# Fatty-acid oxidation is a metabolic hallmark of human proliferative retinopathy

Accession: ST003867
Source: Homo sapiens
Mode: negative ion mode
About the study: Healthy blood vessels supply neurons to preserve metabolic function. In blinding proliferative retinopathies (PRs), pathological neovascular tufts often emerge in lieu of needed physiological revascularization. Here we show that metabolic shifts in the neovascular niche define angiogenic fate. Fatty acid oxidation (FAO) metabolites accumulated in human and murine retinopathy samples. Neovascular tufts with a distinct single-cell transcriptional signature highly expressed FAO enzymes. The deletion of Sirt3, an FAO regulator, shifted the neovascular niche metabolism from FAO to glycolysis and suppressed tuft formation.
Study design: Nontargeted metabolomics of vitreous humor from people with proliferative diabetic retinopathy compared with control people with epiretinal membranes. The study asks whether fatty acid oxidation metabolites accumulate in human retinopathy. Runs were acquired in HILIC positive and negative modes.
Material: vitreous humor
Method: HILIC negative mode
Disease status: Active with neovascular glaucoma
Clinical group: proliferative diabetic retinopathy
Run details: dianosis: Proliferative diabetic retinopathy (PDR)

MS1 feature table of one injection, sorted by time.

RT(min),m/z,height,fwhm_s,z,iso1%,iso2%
4.58,392.233,1.3e5,2,-,-,-
4.58,154.947,5.7e5,11,-,-,-
4.58,116.072,3.4e5,39,-,-,-
4.59,174.059,3.5e5,29,-,-,-
4.59,424.260,1.9e5,6,-,-,-
4.59,391.257,1.3e5,2,-,-,-
4.59,175.050,3.2e5,9,-,-,-
4.59,85.027,2.0e5,5,-,-,-
4.59,447.275,1.8e5,6,-,-,-
4.59,272.089,1.7e5,2,-,-,-
4.59,377.186,1.3e5,6,-,-,-
4.59,177.047,3.7e5,28,-,-,-
4.59,159.030,3.6e5,6,-,-,-
4.59,212.086,3.5e5,10,-,-,-
4.59,130.087,2.5e5,20,-,-,-
4.59,555.375,1.5e5,5,-,-,-
4.59,479.303,1.3e5,2,-,-,-
4.59,265.075,1.3e5,1,-,-,-
4.60,76.970,5.0e5,11,-,-,-
4.60,209.073,2.0e5,7,-,-,-
4.60,141.012,1.2e6,8,1,4,-
4.60,304.170,1.8e5,6,-,-,-
4.61,306.149,1.8e5,9,-,-,-
4.61,195.058,1.6e5,2,-,-,-
4.61,273.241,1.5e5,3,-,-,-
4.61,257.070,7.7e5,16,-,-,-
4.61,253.075,5.8e5,31,-,-,-
4.61,299.006,4.5e5,33,-,-,-
4.61,202.054,2.1e5,2,-,-,-
4.61,409.278,1.4e5,2,-,-,-
4.62,76.970,5.7e5,1,-,-,-
4.62,432.265,2.4e5,16,-,-,-
4.62,141.071,1.7e5,12,-,-,-
4.63,177.040,1.5e6,30,-,-,-
4.63,390.255,6.9e5,30,-,-,-
4.63,211.064,6.6e5,28,-,-,-
4.63,194.053,6.0e5,28,-,-,-
4.63,220.065,3.0e5,18,-,-,-
4.63,157.123,2.9e5,47,-,-,-
4.63,468.304,2.1e5,13,-,-,-
4.63,496.281,1.5e5,4,-,-,-
4.63,453.286,1.2e5,3,-,-,-
4.63,493.318,8.2e5,18,1,29,-
4.63,498.315,2.6e5,2,-,-,-
4.63,136.991,2.5e5,18,-,-,-
4.63,211.010,2.2e5,14,-,-,-
4.63,450.276,2.1e5,9,-,-,-
4.63,510.296,1.6e5,7,-,-,-
4.63,119.035,1.6e5,7,-,-,-
4.63,673.378,1.5e5,2,-,-,-
4.63,643.365,1.4e5,2,-,-,-
4.63,507.296,1.4e5,3,-,-,-
4.63,141.030,1.3e5,6,-,-,-
4.63,392.234,1.3e5,3,-,-,-
4.63,336.964,1.2e5,3,-,-,-
4.64,461.291,2.1e5,12,-,-,-
4.64,448.260,1.8e5,5,-,-,-
4.64,116.027,1.3e5,14,-,-,-
4.64,287.098,1.4e5,6,-,-,-
4.65,145.098,1.6e6,5,-,-,-
4.65,119.017,1.1e6,23,1,5,7
4.65,249.976,1.4e5,7,-,-,-
4.65,460.315,1.2e5,1,-,-,-
4.65,71.014,1.2e5,1,-,-,-
4.66,121.030,1.9e5,16,-,-,-
4.66,519.333,1.6e5,10,-,-,-
4.66,506.302,1.2e5,3,-,-,-
4.66,145.014,1.5e6,1,-,-,-
4.66,250.108,2.8e5,21,-,-,-
4.66,116.972,2.1e5,5,-,-,-
4.66,235.064,1.8e5,3,-,-,-
4.66,464.310,1.6e5,1,-,-,-
4.66,261.127,1.6e5,6,-,-,-
4.66,365.241,1.6e5,1,-,-,-
4.66,454.271,1.5e5,9,-,-,-
4.67,208.069,7.5e5,31,-,-,-
4.67,416.270,3.8e5,20,1,27,-
4.67,291.102,2.2e5,11,-,-,-
4.67,351.094,1.5e5,5,-,-,-
4.67,334.144,2.1e5,14,-,-,-
4.67,359.031,1.4e5,2,-,-,-
4.68,141.012,1.1e6,11,-,-,-
4.68,209.066,7.1e5,32,-,-,-
4.68,201.026,7.0e5,32,1,14,15
4.68,169.017,3.8e5,33,-,-,-
4.68,209.073,2.2e5,8,-,-,-
4.68,195.025,1.7e5,2,-,-,-
4.68,460.315,1.4e5,2,-,-,-
4.68,207.059,1.3e5,6,-,-,-
4.68,263.107,2.1e5,9,-,-,-
4.69,117.001,3.5e5,16,-,-,-
4.69,214.079,1.6e5,9,-,-,-
4.69,71.014,1.5e5,2,-,-,-
4.69,179.038,1.4e5,3,-,-,-
4.69,243.030,1.2e5,2,-,-,-
4.69,233.046,1.5e5,3,-,-,-
4.70,301.096,1.7e5,7,-,-,-
4.70,476.291,1.7e5,7,-,-,-
4.70,178.881,1.4e5,3,-,-,-
4.70,175.051,3.0e5,7,-,-,-
